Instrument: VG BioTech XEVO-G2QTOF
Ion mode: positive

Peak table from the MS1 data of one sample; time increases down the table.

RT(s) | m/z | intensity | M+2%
282 | 621.363 | 1.1e3 | -
282 | 239.201 | 9.9e2 | -
282 | 221.190 | 9.7e2 | -
282 | 203.179 | 9.6e2 | -
282 | 147.117 | 6.5e2 | -
282 | 161.132 | 6.3e2 | -
283 | 469.256 | 9.5e2 | -
283 | 947.461 | 6.1e2 | -
283 | 471.275 | 5.9e2 | -
283 | 424.295 | 1.5e3 | -
283 | 755.343 | 1.1e3 | -
283 | 407.254 | 1.0e3 | -
283 | 785.445 | 8.2e2 | -
283 | 435.256 | 6.3e2 | -
283 | 567.235 | 1.6e3 | -
283 | 569.242 | 6.2e2 | -
283 | 567.224 | 1.3e3 | -
283 | 503.263 | 8.6e2 | -
283 | 552.235 | 8.1e2 | -
283 | 365.145 | 6.8e2 | -
283 | 285.219 | 6.5e2 | -
283 | 785.424 | 9.8e2 | -
283 | 625.292 | 1.0e3 | -
283 | 267.174 | 6.1e2 | -
283 | 201.164 | 5.9e2 | -
283 | 588.260 | 8.6e2 | -
283 | 1064.482 | 1.0e3 | -
283 | 719.308 | 6.6e2 | -
283 | 719.329 | 9.1e2 | -
283 | 552.245 | 6.7e2 | -
284 | 350.150 | 9.4e2 | -
284 | 625.284 | 1.1e3 | -
284 | 251.175 | 6.5e2 | -
284 | 193.156 | 6.2e2 | -
284 | 203.182 | 5.8e2 | -
284 | 441.205 | 1.1e3 | -
284 | 149.132 | 1.1e3 | -
284 | 622.268 | 9.5e2 | -
284 | 567.244 | 1.3e3 | -
284 | 1065.493 | 7.4e2 | -
284 | 951.359 | 7.4e2 | -
284 | 173.133 | 1.1e3 | -
284 | 345.244 | 7.1e2 | -
285 | 137.096 | 2.0e3 | -
285 | 479.184 | 7.5e2 | -
285 | 913.411 | 1.7e3 | -
285 | 335.113 | 1.5e3 | -
285 | 441.200 | 1.2e3 | -
285 | 337.165 | 8.1e2 | -
285 | 643.268 | 6.6e2 | -
285 | 213.188 | 6.6e2 | -
285 | 517.230 | 6.6e2 | -
285 | 451.248 | 6.5e2 | -
285 | 134.104 | 8.6e2 | -
285 | 231.050 | 7.3e2 | -
285 | 469.252 | 6.3e2 | -
285 | 1153.556 | 1.2e3 | -
285 | 1066.504 | 1.0e3 | -
286 | 642.263 | 6.0e2 | -
286 | 1133.547 | 6.0e2 | -
286 | 593.272 | 5.8e2 | -
286 | 1153.532 | 7.7e2 | -
286 | 691.232 | 5.9e2 | -
286 | 193.155 | 6.9e2 | -
286 | 972.495 | 6.0e2 | -
286 | 783.379 | 1.1e3 | -
286 | 389.282 | 6.2e2 | -
286 | 460.317 | 5.8e2 | -
286 | 265.158 | 6.0e2 | -
286 | 810.442 | 5.8e2 | -
286 | 187.060 | 1.7e3 | -
286 | 367.124 | 1.2e3 | -
286 | 883.320 | 5.8e2 | -
286 | 569.241 | 1.6e3 | -
286 | 127.039 | 1.3e3 | -
286 | 195.066 | 7.0e2 | -
286 | 601.239 | 6.9e2 | -
286 | 567.220 | 6.6e2 | -
286 | 806.466 | 6.5e2 | -
286 | 587.359 | 6.4e2 | -
286 | 330.251 | 6.3e2 | -
286 | 883.331 | 6.0e2 | -
286 | 991.499 | 5.9e2 | -
286 | 971.485 | 1.3e3 | -
286 | 809.431 | 1.1e3 | -
286 | 828.443 | 7.6e2 | -
286 | 187.096 | 8.3e2 | -
286 | 213.184 | 7.8e2 | -
286 | 461.240 | 7.0e2 | -
286 | 178.057 | 5.9e2 | -
287 | 453.263 | 1.6e3 | -
287 | 426.309 | 1.4e3 | -
287 | 605.366 | 1.1e3 | -
287 | 882.316 | 1.1e3 | -
287 | 647.378 | 8.4e2 | -
287 | 151.075 | 8.2e2 | -
287 | 389.286 | 6.1e2 | -
287 | 459.272 | 5.7e2 | -
287 | 791.421 | 5.7e2 | -
287 | 827.445 | 1.5e3 | -
287 | 207.066 | 9.7e2 | -
287 | 781.357 | 6.6e2 | -
287 | 197.119 | 6.5e2 | -
287 | 691.224 | 6.1e2 | -
287 | 471.273 | 1.9e3 | -
287 | 145.050 | 6.1e2 | -
287 | 311.238 | 1.7e3 | -
287 | 990.505 | 1.6e3 | -
287 | 487.270 | 1.6e3 | -
287 | 785.423 | 8.8e2 | -
287 | 303.234 | 8.1e2 | -
287 | 123.117 | 6.2e2 | -
287 | 444.316 | 6.0e2 | -
287 | 339.108 | 1.5e3 | -
287 | 1225.628 | 1.2e3 | 34
287 | 175.148 | 9.7e2 | -
287 | 457.301 | 7.8e2 | -
287 | 551.246 | 7.2e2 | -
287 | 601.232 | 6.4e2 | -
287 | 519.247 | 5.7e2 | -
287 | 501.232 | 1.5e3 | -
287 | 271.207 | 6.6e2 | -
287 | 285.185 | 6.6e2 | -
287 | 461.237 | 8.3e2 | -
287 | 283.169 | 7.4e2 | -
287 | 422.237 | 5.7e2 | -
287 | 574.271 | 5.7e2 | -
287 | 404.190 | 1.4e3 | -
287 | 469.257 | 6.5e2 | -
287 | 1333.177 | 5.8e2 | -
288 | 1225.613 | 1.5e3 | -
288 | 197.118 | 1.4e3 | -
288 | 893.504 | 7.3e2 | -
288 | 984.470 | 6.1e2 | -
288 | 573.271 | 8.8e2 | -
288 | 451.245 | 6.1e2 | -
288 | 591.283 | 2.0e3 | -
288 | 604.266 | 6.9e2 | -
288 | 215.128 | 2.0e3 | -
288 | 569.252 | 1.1e3 | -
288 | 893.486 | 7.3e2 | -
288 | 588.273 | 6.9e2 | -
288 | 253.195 | 6.4e2 | -
288 | 311.238 | 7.0e2 | -
288 | 469.262 | 6.9e2 | -
288 | 1333.512 | 5.7e2 | -
288 | 574.288 | 8.3e2 | -
288 | 1064.490 | 7.2e2 | -
288 | 395.332 | 7.2e2 | -
288 | 255.210 | 6.5e2 | -
288 | 1248.666 | 5.8e2 | -
288 | 1067.512 | 5.7e2 | -
288 | 123.080 | 9.0e2 | -
288 | 271.205 | 7.7e2 | -
288 | 989.516 | 6.8e2 | -
288 | 422.198 | 1.8e3 | -
288 | 406.205 | 7.7e2 | -
288 | 569.245 | 7.1e2 | -
288 | 151.112 | 6.0e2 | -
289 | 179.107 | 7.1e2 | -
289 | 395.326 | 5.9e2 | -
289 | 1000.459 | 1.3e3 | -
289 | 125.096 | 9.3e2 | -
289 | 425.295 | 6.7e2 | -
289 | 645.368 | 8.2e2 | -
289 | 789.400 | 7.1e2 | -
289 | 808.419 | 6.6e2 | -
289 | 205.071 | 2.0e3 | -
289 | 627.295 | 1.3e3 | -
289 | 425.311 | 1.0e3 | -
289 | 640.291 | 9.0e2 | -
289 | 1153.453 | 6.3e2 | -
289 | 395.331 | 6.4e2 | -
289 | 1001.460 | 6.4e2 | -
289 | 570.250 | 1.1e3 | -
289 | 449.231 | 6.6e2 | -
289 | 737.333 | 6.3e2 | -
289 | 989.469 | 6.2e2 | -
289 | 825.426 | 1.2e3 | -
289 | 1152.458 | 1.1e3 | -
289 | 443.311 | 7.7e2 | -
289 | 387.273 | 6.0e2 | -
290 | 969.470 | 1.8e3 | 14
290 | 1126.526 | 1.5e3 | -
290 | 1081.516 | 1.0e3 | -
290 | 281.156 | 8.0e2 | -
290 | 545.238 | 1.4e3 | -
290 | 807.419 | 1.2e3 | -
290 | 367.125 | 1.0e3 | -
290 | 1247.568 | 9.7e2 | -
290 | 281.153 | 8.0e2 | -
290 | 1151.539 | 7.6e2 | -
290 | 317.179 | 6.3e2 | -
290 | 1348.573 | 8.7e2 | -
290 | 726.322 | 6.5e2 | -
290 | 195.067 | 5.7e2 | -
290 | 122.027 | 1.4e3 | -
290 | 575.288 | 1.2e3 | -
290 | 207.137 | 6.7e2 | -
290 | 564.257 | 8.8e2 | -
290 | 788.316 | 8.4e2 | -
290 | 317.175 | 6.6e2 | -
290 | 807.405 | 6.6e2 | -
290 | 565.208 | 6.2e2 | -
290 | 251.179 | 7.5e2 | -
290 | 367.120 | 7.4e2 | -
290 | 424.293 | 1.4e3 | -
290 | 1262.650 | 1.2e3 | -
290 | 502.263 | 1.2e3 | -
290 | 572.259 | 7.3e2 | -
290 | 1348.555 | 6.1e2 | 49
290 | 435.251 | 6.0e2 | -
291 | 1081.481 | 1.6e3 | -
291 | 406.283 | 1.1e3 | -
291 | 551.228 | 6.2e2 | -
291 | 825.418 | 6.1e2 | -
291 | 453.263 | 1.3e3 | -
291 | 457.294 | 8.1e2 | -
291 | 622.370 | 7.9e2 | -
291 | 556.273 | 7.0e2 | -
291 | 594.313 | 6.8e2 | -
291 | 403.173 | 5.8e2 | -
291 | 192.146 | 1.4e3 | -
291 | 585.338 | 1.2e3 | -
291 | 299.237 | 8.5e2 | -
291 | 1002.475 | 6.0e2 | -
291 | 739.343 | 6.7e2 | -
291 | 328.237 | 1.1e3 | -
291 | 1083.469 | 6.7e2 | -
291 | 1262.623 | 6.4e2 | -
291 | 564.248 | 5.8e2 | -
291 | 1071.523 | 5.8e2 | -
291 | 309.222 | 1.5e3 | -
291 | 585.342 | 1.4e3 | -
291 | 575.298 | 8.8e2 | -
292 | 499.181 | 9.4e2 | -
292 | 609.299 | 8.9e2 | -
292 | 481.200 | 7.7e2 | -
292 | 1084.506 | 1.1e3 | -
292 | 137.096 | 9.1e2 | -
292 | 788.293 | 8.4e2 | -
292 | 1050.509 | 7.2e2 | -
292 | 505.277 | 1.2e3 | -
292 | 1066.506 | 2.0e3 | -
292 | 585.345 | 1.0e3 | -
292 | 432.224 | 8.0e2 | -
292 | 970.344 | 6.2e2 | -
292 | 1249.672 | 6.2e2 | -
292 | 971.362 | 5.8e2 | -
292 | 1048.493 | 5.7e2 | -
292 | 955.393 | 1.2e3 | -
292 | 915.430 | 8.6e2 | -
292 | 231.050 | 7.9e2 | -
292 | 462.232 | 8.9e2 | -
292 | 609.282 | 7.2e2 | -
293 | 441.212 | 1.9e3 | -
293 | 498.188 | 1.7e3 | -
293 | 440.202 | 9.7e2 | -
293 | 481.210 | 8.8e2 | -
293 | 457.304 | 5.8e2 | -
293 | 424.206 | 9.4e2 | -
293 | 467.243 | 6.5e2 | -
293 | 595.302 | 5.8e2 | -
293 | 552.226 | 1.0e3 | -
293 | 640.280 | 8.0e2 | -
293 | 641.256 | 5.8e2 | -
293 | 609.302 | 1.0e3 | -
293 | 567.233 | 8.3e2 | -
293 | 625.287 | 1.5e3 | -
293 | 919.452 | 6.3e2 | -
293 | 426.315 | 7.4e2 | -
294 | 1067.501 | 6.8e2 | -
294 | 568.223 | 6.3e2 | -
294 | 726.314 | 5.9e2 | -
294 | 231.050 | 6.0e2 | -
294 | 195.065 | 5.7e2 | -
294 | 449.232 | 9.1e2 | -
294 | 622.270 | 1.8e3 | -
294 | 565.211 | 1.6e3 | -
294 | 425.163 | 7.2e2 | -
294 | 725.304 | 1.7e3 | -
294 | 585.240 | 1.2e3 | -
294 | 207.138 | 7.4e2 | -
294 | 299.203 | 7.0e2 | -
295 | 567.227 | 1.4e3 | -
295 | 283.169 | 7.0e2 | -
295 | 665.298 | 5.9e2 | -
295 | 339.108 | 2.1e3 | -
295 | 547.201 | 2.0e3 | -
295 | 549.221 | 1.3e3 | 26
295 | 423.196 | 8.6e2 | -
295 | 441.208 | 7.4e2 | -
295 | 564.256 | 6.8e2 | -
295 | 301.213 | 5.8e2 | -
295 | 522.212 | 1.5e3 | -
295 | 301.180 | 1.4e3 | -
295 | 467.240 | 1.3e3 | -
295 | 545.239 | 1.2e3 | -
295 | 421.236 | 6.2e2 | -
295 | 1066.517 | 6.0e2 | -
295 | 605.364 | 9.3e2 | -
295 | 583.223 | 7.6e2 | -
295 | 235.169 | 8.1e2 | -
295 | 505.283 | 6.2e2 | -
295 | 281.224 | 5.8e2 | -
295 | 423.202 | 1.1e3 | -
295 | 785.429 | 9.9e2 | -
295 | 1246.652 | 8.1e2 | -
295 | 451.248 | 1.2e3 | -
295 | 421.241 | 7.2e2 | -
295 | 785.441 | 1.1e3 | -
295 | 828.448 | 7.8e2 | -
295 | 271.209 | 6.4e2 | -
295 | 367.124 | 6.0e2 | -
295 | 301.216 | 5.7e2 | -
295 | 291.212 | 1.1e3 | -
295 | 283.172 | 7.5e2 | -
295 | 787.293 | 7.1e2 | -
295 | 566.212 | 6.5e2 | -
295 | 189.127 | 6.0e2 | -
296 | 547.199 | 1.5e3 | -
296 | 408.299 | 1.1e3 | -
296 | 487.270 | 1.1e3 | -
296 | 990.496 | 1.1e3 | -
296 | 485.251 | 8.0e2 | -
296 | 367.128 | 7.5e2 | -
296 | 426.309 | 1.7e3 | -
296 | 809.433 | 1.4e3 | -
296 | 303.233 | 8.4e2 | -
296 | 622.366 | 8.0e2 | -
296 | 253.191 | 6.3e2 | -
296 | 623.368 | 6.3e2 | -
296 | 467.244 | 1.1e3 | -
296 | 389.282 | 7.0e2 | -
296 | 623.383 | 6.9e2 | -
296 | 641.255 | 6.7e2 | -
296 | 301.181 | 1.2e3 | -
296 | 330.251 | 6.1e2 | -
296 | 765.406 | 5.8e2 | -
296 | 251.180 | 1.7e3 | -
296 | 311.237 | 1.4e3 | -
296 | 587.357 | 7.9e2 | -
296 | 810.450 | 5.9e2 | -
296 | 269.190 | 1.3e3 | -
296 | 607.284 | 1.2e3 | -
296 | 585.343 | 1.2e3 | -
296 | 990.483 | 1.1e3 | -
296 | 271.205 | 9.8e2 | -
296 | 317.248 | 7.7e2 | -
296 | 287.201 | 6.2e2 | -
296 | 791.419 | 6.1e2 | -
296 | 460.314 | 1.3e3 | -
296 | 285.222 | 1.3e3 | -
296 | 647.374 | 6.7e2 | -
296 | 215.179 | 6.6e2 | -
296 | 629.366 | 6.4e2 | -
296 | 571.182 | 6.2e2 | -
296 | 605.370 | 1.4e3 | -
296 | 1013.496 | 1.4e3 | -
296 | 209.152 | 6.6e2 | -
296 | 604.355 | 1.3e3 | -
296 | 641.242 | 7.4e2 | -
297 | 253.194 | 7.1e2 | -
297 | 444.324 | 6.5e2 | -
297 | 1031.506 | 1.6e3 | -
297 | 549.216 | 1.2e3 | -
297 | 391.126 | 1.1e3 | -
297 | 605.360 | 9.0e2 | -
297 | 133.099 | 6.0e2 | -
297 | 239.179 | 5.7e2 | -
297 | 827.442 | 1.7e3 | -
297 | 549.211 | 8.6e2 | -
297 | 299.198 | 6.0e2 | -
297 | 990.496 | 8.9e2 | -
297 | 299.202 | 7.5e2 | -
297 | 426.304 | 1.0e3 | -
297 | 409.135 | 7.8e2 | -
297 | 453.263 | 7.6e2 | -
297 | 1195.563 | 6.6e2 | -
297 | 629.358 | 5.7e2 | -
297 | 365.142 | 1.7e3 | -
297 | 267.171 | 9.2e2 | -
297 | 659.262 | 7.9e2 | -
297 | 641.251 | 7.4e2 | -
297 | 269.187 | 7.2e2 | -
297 | 1014.495 | 6.4e2 | -
297 | 828.441 | 6.1e2 | -
297 | 817.318 | 1.9e3 | -
297 | 467.230 | 1.2e3 | -
297 | 391.122 | 1.0e3 | -
297 | 567.220 | 9.3e2 | -
297 | 173.132 | 8.6e2 | -
297 | 1032.513 | 8.2e2 | -
297 | 531.206 | 7.0e2 | -
297 | 1032.487 | 6.0e2 | -
297 | 301.216 | 5.8e2 | -
297 | 551.238 | 9.5e2 | -
297 | 201.164 | 8.7e2 | -
297 | 267.175 | 7.7e2 | -
297 | 647.386 | 7.5e2 | -
